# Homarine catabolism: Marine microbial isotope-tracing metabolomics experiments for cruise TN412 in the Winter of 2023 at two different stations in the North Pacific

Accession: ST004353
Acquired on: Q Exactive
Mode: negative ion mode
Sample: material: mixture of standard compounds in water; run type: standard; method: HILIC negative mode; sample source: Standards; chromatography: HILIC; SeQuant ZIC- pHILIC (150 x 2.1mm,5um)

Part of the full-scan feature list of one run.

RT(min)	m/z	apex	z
0.08	116.927	3.3e7	-
0.08	61.987	1.6e7	-
0.08	68.013	3.5e6	-
0.08	65.013	3.2e6	-
0.08	80.964	3.1e6	-
0.08	99.925	1.8e6	-
0.08	96.959	1.3e6	-
0.08	82.029	9.9e5	-
0.08	75.008	8.1e5	-
0.08	85.999	4.4e5	-
0.09	73.016	1.0e7	-
0.13	96.959	9.9e5	-
0.21	122.966	1.9e6	-
0.21	100.984	1.1e6	-
0.21	91.029	9.6e5	-
0.21	294.903	9.3e5	1
0.22	162.959	2.1e6	-
0.25	228.931	2.1e6	-
0.25	400.868	8.1e5	-
0.27	188.939	1.9e6	1
0.27	334.896	6.5e5	1
0.32	166.957	6.9e5	-
0.32	80.011	5.1e5	-
0.42	91.029	8.7e5	-
0.42	255.233	5.7e5	-
0.42	132.056	5.3e5	-
0.44	61.987	2.9e6	-
0.53	91.029	8.9e5	-
0.53	121.051	4.3e5	-
0.56	80.011	4.5e5	-
0.58	91.029	9.9e5	-
0.84	80.964	5.1e5	-
0.96	91.029	9.0e5	-
0.98	100.984	4.9e5	-
1.10	91.029	7.3e5	-
1.21	80.964	5.2e5	-
1.22	91.029	8.4e5	-
1.30	91.029	7.3e5	-
1.30	298.943	6.1e5	1
1.38	91.029	6.7e5	-
1.44	91.029	9.2e5	-
1.47	61.987	2.8e6	-
1.48	116.927	5.4e5	-
1.59	91.029	9.6e5	-
1.59	132.056	6.7e5	-
1.59	116.927	5.0e5	-
1.64	61.017	4.2e5	-
1.65	91.029	7.1e5	-
1.67	181.050	4.0e6	1
1.68	135.008	6.4e6	1
1.68	91.018	5.8e5	1
1.73	80.964	5.0e5	-
1.75	61.017	5.2e5	-
1.76	132.056	6.4e5	-
1.84	80.964	4.7e5	-
1.95	112.984	1.8e7	1
1.95	68.994	4.4e6	-
1.95	132.056	9.7e5	-
1.95	145.051	6.6e5	1
1.95	105.045	5.8e5	-
1.95	68.013	5.8e5	-
1.96	200.962	4.3e5	-
2.04	120.056	7.2e5	1
2.04	121.051	5.8e5	-
2.04	133.051	5.7e5	-
2.04	136.051	4.3e5	-
2.05	514.284	8.3e6	1
2.12	82.029	4.8e5	-
2.13	91.029	1.4e6	1
2.13	65.013	1.2e6	-
2.13	107.043	5.6e5	-
2.22	91.021	2.9e6	-
2.22	61.987	2.7e6	-
2.22	196.028	4.9e5	-
2.27	237.124	5.2e5	1
2.29	101.060	4.2e5	-
2.47	91.029	1.2e6	-
2.49	121.028	5.3e5	-
2.49	120.056	4.9e5	-
2.55	121.028	4.8e5	-
2.59	120.056	4.8e5	1
2.76	120.056	5.4e5	-
2.82	61.987	2.8e6	-
2.95	61.987	2.9e6	-
2.98	80.964	5.6e5	-
2.99	144.066	2.2e6	1
3.07	61.017	4.4e5	-
3.08	61.987	2.6e6	-
3.11	123.011	9.6e6	1
3.16	79.956	4.4e5	-
3.16	125.007	4.4e5	-
3.28	80.964	5.6e5	-
3.28	61.001	4.2e5	-
3.35	68.013	8.2e5	-
3.35	82.029	5.8e5	-
3.41	91.029	1.8e6	-
3.41	132.056	1.4e6	-
3.41	120.056	9.3e5	-
3.41	107.043	7.7e5	-
3.41	133.051	6.3e5	-
